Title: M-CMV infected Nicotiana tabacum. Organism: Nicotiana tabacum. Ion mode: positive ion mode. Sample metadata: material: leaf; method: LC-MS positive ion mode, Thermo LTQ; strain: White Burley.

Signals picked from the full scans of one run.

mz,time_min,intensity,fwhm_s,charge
349.3,2.72,1.3e4,2,-
414.3,2.73,2.3e4,2,-
260.1,2.73,1.8e4,3,-
762.6,2.73,1.4e4,2,1
343.7,2.73,1.4e4,2,-
236.1,2.74,3.4e4,5,-
296.0,2.74,3.3e4,5,-
235.3,2.74,2.3e4,5,-
419.3,2.74,2.0e4,2,-
403.4,2.74,1.7e4,2,1
232.1,2.74,1.6e4,5,-
324.0,2.74,1.5e4,4,-
457.3,2.74,1.4e4,2,-
415.4,2.74,1.4e4,4,-
440.3,2.75,2.7e4,4,-
372.3,2.75,2.2e4,3,-
716.2,2.75,2.1e4,2,-
119.0,2.75,1.8e4,7,-
367.2,2.75,1.6e4,3,-
155.1,2.75,1.5e4,5,-
237.2,2.75,1.4e4,2,-
235.1,2.75,1.4e4,4,-
295.6,2.75,4.4e4,5,-
190.1,2.75,3.0e4,5,-
473.3,2.75,2.0e4,3,-
129.0,2.75,1.5e4,6,-
162.3,2.76,2.8e4,2,-
326.2,2.76,2.4e4,3,-
468.2,2.76,1.7e4,2,-
158.2,2.76,1.6e4,7,-
333.4,2.76,2.6e4,2,-
378.4,2.76,2.4e4,2,-
517.3,2.76,1.3e4,2,-
510.1,2.77,4.1e4,3,-
655.9,2.77,3.0e4,2,-
486.1,2.77,3.0e4,2,-
590.0,2.77,2.9e4,2,-
427.9,2.77,1.9e4,2,-
330.3,2.77,1.8e4,6,-
605.7,2.77,1.6e4,4,-
337.1,2.77,1.5e4,2,-
654.0,2.77,1.4e4,3,-
434.2,2.77,1.4e4,10,-
350.3,2.77,1.3e4,3,-
388.3,2.77,1.3e4,3,-
275.0,2.78,6.4e4,2,-
224.1,2.78,6.0e4,3,-
233.3,2.78,4.1e4,3,-
507.5,2.78,3.5e4,3,-
583.0,2.78,3.4e4,2,-
274.2,2.78,3.4e4,3,-
284.1,2.78,3.0e4,2,-
259.7,2.78,2.8e4,2,-
488.1,2.78,2.6e4,3,-
584.1,2.78,2.5e4,2,-
387.1,2.78,2.5e4,2,-
552.3,2.78,2.2e4,3,-
622.2,2.78,2.2e4,3,-
283.1,2.78,2.1e4,5,-
384.1,2.78,2.1e4,1,-
359.2,2.78,2.0e4,3,-
362.2,2.78,1.7e4,3,-
482.3,2.78,1.6e4,2,-
371.6,2.78,1.5e4,4,-
592.5,2.78,1.5e4,3,1
263.2,2.78,1.4e4,5,-
316.2,2.78,1.3e4,2,-
480.0,2.78,6.4e4,2,1
851.9,2.78,4.9e4,2,1
350.8,2.78,3.9e4,3,-
419.3,2.78,3.6e4,2,1
853.8,2.78,3.6e4,2,1
498.2,2.78,2.8e4,2,-
589.7,2.78,2.7e4,4,-
598.3,2.78,2.4e4,3,-
663.3,2.78,2.3e4,2,-
369.2,2.78,2.3e4,2,-
389.0,2.78,2.3e4,3,-
640.7,2.78,2.2e4,2,-
619.9,2.78,2.2e4,2,-
423.0,2.78,2.1e4,3,-
590.7,2.78,1.9e4,2,-
593.9,2.78,1.8e4,2,1
536.1,2.78,1.7e4,6,-
662.0,2.78,1.5e4,2,-
154.2,2.78,1.5e4,5,-
368.3,2.78,1.5e4,4,-
653.1,2.78,1.3e4,2,-
234.0,2.79,4.1e4,6,-
339.4,2.79,3.3e4,2,-
363.2,2.79,3.0e4,4,-
617.9,2.79,2.9e4,3,-
484.2,2.79,2.6e4,6,-
82.3,2.79,2.6e4,5,-
364.3,2.79,1.5e4,6,-
464.1,2.80,3.6e4,2,-
194.1,2.80,2.8e4,6,-
463.2,2.80,1.8e4,8,-
568.3,2.80,1.8e4,3,1
345.0,2.80,1.5e4,4,-
295.8,2.81,4.2e4,5,-
282.2,2.81,3.4e4,3,-
487.2,2.81,2.2e4,4,-
446.5,2.81,2.2e4,4,-
567.6,2.81,2.0e4,4,-
437.4,2.81,1.6e4,3,-
321.0,2.81,3.2e4,5,-
570.0,2.81,1.3e4,2,-
347.6,2.82,2.6e4,6,-
353.2,2.82,2.2e4,5,-
424.1,2.82,1.7e4,5,-
492.3,2.82,1.6e4,5,-
175.1,2.82,1.5e4,6,-
406.2,2.83,6.3e4,2,1
411.4,2.83,3.7e4,2,1
309.3,2.83,2.7e4,2,-
179.3,2.83,2.1e4,13,-
310.3,2.83,1.6e4,2,-
455.1,2.83,1.4e4,3,-
508.5,2.83,1.4e4,10,-
375.3,2.83,4.3e4,2,1
184.1,2.83,4.0e4,9,-
174.1,2.83,3.2e4,4,-
271.2,2.83,2.2e4,3,-
496.5,2.83,1.8e4,3,-
335.3,2.83,1.5e4,2,-
317.3,2.84,4.4e4,2,-
398.3,2.84,3.2e4,2,-
427.5,2.84,2.2e4,7,-
473.7,2.84,1.5e4,4,-
245.2,2.85,5.5e4,2,-
252.2,2.85,4.9e4,2,-
236.1,2.85,3.4e4,5,-
258.2,2.85,1.6e4,7,-
403.2,2.85,1.4e4,3,-
311.4,2.85,1.4e4,7,-
340.3,2.86,5.5e4,2,1
257.2,2.86,4.4e4,2,-
339.3,2.86,3.6e4,2,-
298.1,2.86,1.9e4,2,-
272.2,2.86,1.9e4,3,-
456.2,2.86,1.3e4,4,-
425.3,2.86,6.3e4,2,1
742.5,2.86,2.4e4,4,1
465.5,2.86,1.6e4,2,1
80.2,2.86,1.6e4,5,-
725.2,2.86,1.3e4,4,-
297.1,2.87,2.2e4,3,-
472.6,2.87,2.2e4,1,-
260.1,2.87,2.0e4,2,-
362.2,2.87,1.8e4,2,-
314.2,2.87,1.8e4,8,-
293.2,2.88,7.0e4,2,1
473.1,2.88,2.5e4,7,-
356.1,2.88,1.9e4,2,-
265.2,2.88,1.7e4,2,-
557.7,2.88,1.7e4,3,-
292.3,2.88,1.6e4,6,-
248.2,2.88,1.6e4,6,-
471.2,2.88,1.3e4,8,-
286.3,2.89,2.5e4,6,-
600.5,2.89,1.8e4,3,-
564.4,2.89,1.7e4,7,-
178.0,2.90,4.2e4,2,-
105.1,2.90,4.0e4,8,-
219.2,2.90,3.6e4,3,-
416.3,2.90,2.9e4,2,-
227.1,2.90,2.0e4,3,-
417.3,2.90,1.5e4,5,-
393.4,2.90,1.4e4,2,-
705.5,2.91,4.7e4,2,1
326.2,2.91,2.9e4,2,-
284.3,2.91,2.4e4,3,-
230.1,2.91,1.9e4,2,-
523.2,2.91,1.7e4,3,-
522.5,2.91,1.7e4,4,-
506.2,2.91,6.9e4,2,-
166.0,2.91,5.1e4,6,-
317.3,2.91,4.4e4,4,-
149.1,2.91,2.6e4,11,-
303.5,2.91,2.1e4,4,-
318.3,2.91,2.0e4,3,-
226.1,2.91,1.8e4,2,-
528.4,2.91,1.8e4,2,-
229.1,2.91,1.7e4,6,-
395.3,2.91,1.5e4,4,-
423.2,2.92,4.7e4,3,1
295.9,2.92,4.3e4,6,-
440.3,2.92,2.9e4,2,-
276.2,2.92,1.9e4,3,-
321.3,2.92,1.5e4,4,-
243.2,2.92,1.3e4,5,-
239.2,2.93,2.2e4,3,-
240.2,2.93,2.1e4,3,-
139.1,2.93,1.9e4,6,-
215.1,2.94,3.0e4,3,-
422.7,2.94,1.5e4,2,-
241.2,2.94,1.3e4,5,-
445.3,2.94,3.7e4,4,-
295.2,2.94,2.8e4,3,-
